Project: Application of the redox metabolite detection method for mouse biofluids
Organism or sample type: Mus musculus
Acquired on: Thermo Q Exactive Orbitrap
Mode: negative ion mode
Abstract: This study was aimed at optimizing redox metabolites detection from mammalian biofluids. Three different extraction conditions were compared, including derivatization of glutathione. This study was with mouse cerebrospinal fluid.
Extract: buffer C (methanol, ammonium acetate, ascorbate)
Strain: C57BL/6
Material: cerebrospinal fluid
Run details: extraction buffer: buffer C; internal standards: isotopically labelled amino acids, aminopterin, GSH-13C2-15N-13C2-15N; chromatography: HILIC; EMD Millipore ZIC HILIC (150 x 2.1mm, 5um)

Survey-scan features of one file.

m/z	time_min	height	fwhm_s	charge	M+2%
129.020	6.81	1.7e7	21	1	1
391.033	6.81	4.9e6	11	1	3
383.048	6.81	4.5e6	11	1	4
394.966	6.81	2.3e6	3	1	7
390.037	6.81	1.2e6	12	-	-
85.030	6.81	9.3e5	24	-	-
294.994	6.81	3.5e5	21	-	-
257.982	6.81	3.2e5	3	-	-
213.002	6.81	2.8e5	20	-	-
409.044	6.81	2.7e5	3	1	-
405.030	6.84	7.0e5	15	1	-
115.004	6.86	3.6e5	17	-	-
94.981	6.89	2.9e6	38	-	-
76.970	6.89	2.7e5	6	-	-
91.022	6.91	7.9e5	17	-	-
394.967	6.96	8.1e5	3	1	9
85.030	6.96	6.1e5	35	-	-
111.009	6.96	5.5e5	14	-	-
115.077	7.01	3.2e5	6	1	-
121.030	7.01	2.9e5	12	-	-
394.966	7.08	6.4e5	3	1	8
145.014	7.09	3.4e5	23	1	-
135.030	7.09	3.0e5	63	-	-
254.016	7.11	4.5e5	41	-	-
115.076	7.14	3.0e5	8	-	-
394.966	7.16	1.1e6	3	1	8
121.030	7.21	2.8e5	11	-	-
394.965	7.26	8.2e5	3	1	9
391.033	7.26	2.7e5	3	1	-
135.971	7.26	1.4e6	42	-	-
99.009	7.26	3.3e5	8	-	-
89.024	7.29	9.2e5	14	-	-
105.019	7.31	2.9e6	9	-	-
143.108	7.31	6.0e5	45	-	-
135.030	7.31	3.8e5	9	-	-
101.024	7.31	3.1e5	30	1	-
99.009	7.34	3.1e5	11	-	-
394.965	7.36	6.1e5	5	1	-
206.031	7.39	2.2e6	21	1	-
111.009	7.39	5.0e5	17	-	-
145.014	7.39	4.5e5	8	-	-
88.004	7.39	3.9e5	14	-	-
219.032	7.39	3.4e5	14	1	-
121.030	7.39	2.9e5	20	-	-
91.022	7.41	8.2e5	23	-	-
115.077	7.41	3.1e5	14	-	-
76.970	7.44	2.6e5	6	-	-
135.030	7.49	6.3e5	11	-	-
89.025	7.51	8.0e5	5	-	-
91.022	7.51	7.8e5	5	-	-
94.981	7.54	2.6e6	6	-	-
130.015	7.54	4.2e5	14	-	-
190.094	7.54	3.5e5	14	-	-
163.025	7.54	2.9e5	21	-	-
135.030	7.59	1.1e6	6	-	-
91.022	7.59	8.4e5	6	1	3
145.015	7.59	5.3e5	12	-	-
261.062	7.63	2.6e5	39	-	-
129.020	7.64	3.6e6	17	-	-
394.966	7.64	1.6e6	3	1	7
391.034	7.64	5.3e5	3	-	-
175.025	7.64	3.0e5	45	-	-
409.044	7.64	2.7e5	3	-	-
270.946	7.67	2.1e6	12	1	96
80.917	7.67	3.6e5	8	-	-
78.919	7.67	3.1e5	5	-	-
94.981	7.72	2.7e6	8	-	-
143.108	7.72	5.6e5	36	-	-
88.004	7.72	4.7e5	23	-	-
91.022	7.74	8.8e5	17	-	-
103.004	7.77	6.6e6	8	-	-
89.025	7.79	9.3e5	12	-	-
115.077	7.84	3.1e5	38	-	-
381.049	7.84	2.9e5	14	1	-
394.966	7.86	6.2e5	5	1	7
362.042	7.86	3.1e5	21	-	-
163.025	7.87	4.2e7	9	1	-
103.004	7.87	1.2e7	6	-	-
135.030	7.87	5.2e6	11	1	-
173.009	7.87	2.8e6	20	1	-
145.014	7.87	2.4e6	8	-	-
96.970	7.87	1.1e6	6	-	-
142.999	7.87	6.2e5	8	-	-
111.009	7.87	5.6e5	17	-	-
99.009	7.87	5.2e5	14	-	-
220.984	7.87	5.1e5	19	1	-
101.024	7.87	4.9e5	14	-	-
98.967	7.87	4.2e5	6	-	-
163.017	7.92	3.6e5	6	-	-
331.054	7.92	2.9e5	17	1	-
266.999	7.92	2.7e5	19	-	-
173.009	7.94	2.9e6	16	-	-
135.971	7.94	8.3e5	10	-	-
167.021	7.94	7.0e5	18	-	-
335.043	7.96	2.1e7	16	1	3
363.038	7.96	1.3e6	19	-	-
334.047	7.97	5.4e6	15	-	-
327.058	7.97	2.1e6	15	1	-
355.053	7.97	1.5e6	18	1	-
369.014	7.97	4.0e5	15	1	-
291.053	7.97	3.9e5	12	1	-
535.053	7.97	2.6e5	16	-	-
163.025	7.99	6.1e7	12	1	1
96.970	7.99	1.9e6	7	-	-
349.040	7.99	1.5e6	20	-	-
94.981	8.02	2.5e6	21	-	-
98.967	8.02	8.4e5	9	-	-
101.025	8.02	7.0e5	15	-	-
111.009	8.02	6.8e5	22	-	-
337.059	8.02	5.2e5	12	1	-
104.007	8.02	5.2e5	19	-	-
341.019	8.02	3.0e5	10	-	-
263.058	8.04	3.1e5	12	-	-
307.048	8.04	1.2e7	12	1	-
306.052	8.04	3.0e6	12	-	-
89.025	8.04	1.2e6	13	-	-
163.033	8.04	3.8e5	13	-	-
226.997	8.07	5.5e6	27	-	-
129.020	8.07	4.0e6	19	-	-
165.041	8.07	3.8e6	16	1	-
99.009	8.07	8.7e5	9	-	-
87.009	8.07	6.7e5	12	-	-
137.034	8.07	4.8e5	15	-	-
321.045	8.07	3.6e5	13	-	-
210.983	8.07	3.0e5	30	-	-
279.053	8.09	1.2e7	12	1	1
309.046	8.09	2.0e6	12	1	2
228.994	8.09	1.8e6	27	-	-
309.064	8.09	6.6e5	12	1	-
135.030	8.12	4.5e7	16	1	-
278.057	8.12	3.0e6	12	-	-
75.009	8.12	3.9e5	12	-	-
85.030	8.12	3.5e5	38	-	-
96.970	8.14	2.1e6	9	-	-
208.986	8.14	7.8e5	30	-	-
145.020	8.14	7.0e5	12	-	-
91.022	8.14	6.1e5	7	-	-
145.008	8.14	6.0e5	7	-	-
228.000	8.14	4.1e5	24	-	-
92.928	8.14	3.3e5	19	-	-
394.966	8.16	4.9e5	4	1	-
281.052	8.17	1.7e6	9	1	-
214.997	8.17	8.4e5	12	-	-
226.013	8.17	3.6e5	28	-	-
145.014	8.19	8.7e7	12	1	1
115.004	8.19	2.7e6	12	1	-
180.991	8.19	8.8e5	16	-	-
87.009	8.19	8.7e5	7	-	-
161.009	8.19	7.1e5	15	-	-
337.041	8.19	5.6e5	15	1	-
289.038	8.19	3.5e5	10	-	-
182.988	8.19	3.4e5	15	-	-
197.808	8.19	3.1e5	31	-	-
132.868	8.19	3.0e5	42	-	-
121.030	8.19	2.9e5	41	-	-
216.994	8.19	2.8e5	13	-	-
291.036	8.24	1.1e6	13	1	-
144.007	8.27	2.9e5	23	-	-
147.019	8.29	6.7e5	9	-	-
143.108	8.32	5.5e5	11	-	-
145.021	8.34	3.1e5	24	-	-
121.030	8.37	2.9e5	12	-	-
181.072	8.39	2.7e5	18	-	-
335.043	8.44	4.5e5	3	-	-
174.041	8.49	7.2e5	21	-	-
101.024	8.54	5.1e5	9	-	-
135.971	8.57	9.0e5	36	-	-
228.000	8.57	3.5e5	24	-	-
99.009	8.59	7.8e5	24	-	-
142.999	8.59	6.1e5	23	1	-
113.024	8.59	4.1e5	11	-	-
91.022	8.62	8.7e5	27	-	-
308.099	8.64	7.3e5	15	1	2
112.988	8.64	3.0e5	29	-	-
128.035	8.64	2.6e5	60	-	-
215.033	8.67	1.1e6	18	1	33
367.106	8.69	3.1e5	12	-	-
87.009	8.72	8.4e5	12	-	-
219.071	8.72	5.7e5	14	2	-
165.041	8.74	6.2e6	15	1	1
101.024	8.74	1.1e6	11	-	-
111.009	8.74	8.3e5	30	1	-
379.069	8.74	5.0e5	13	-	-
195.051	8.74	4.1e5	14	-	-
179.056	8.74	3.8e5	27	1	-
439.149	8.76	1.7e6	13	1	3
353.090	8.76	4.1e5	9	1	-
335.043	8.76	2.8e5	4	1	-
129.019	8.77	3.7e6	35	-	-
147.030	8.77	2.7e6	55	-	-
135.971	8.77	9.2e5	21	-	-
91.022	8.77	8.3e5	9	-	-
383.047	8.77	4.0e5	17	1	-
89.024	8.79	1.4e6	82	-	-
154.062	8.79	3.6e5	15	-	-
163.073	8.79	2.8e5	16	-	-
94.981	8.82	2.9e6	38	-	-
87.009	8.82	1.0e6	6	-	-
219.176	8.84	1.6e6	1039	-	-
91.022	8.84	9.4e5	40	-	-
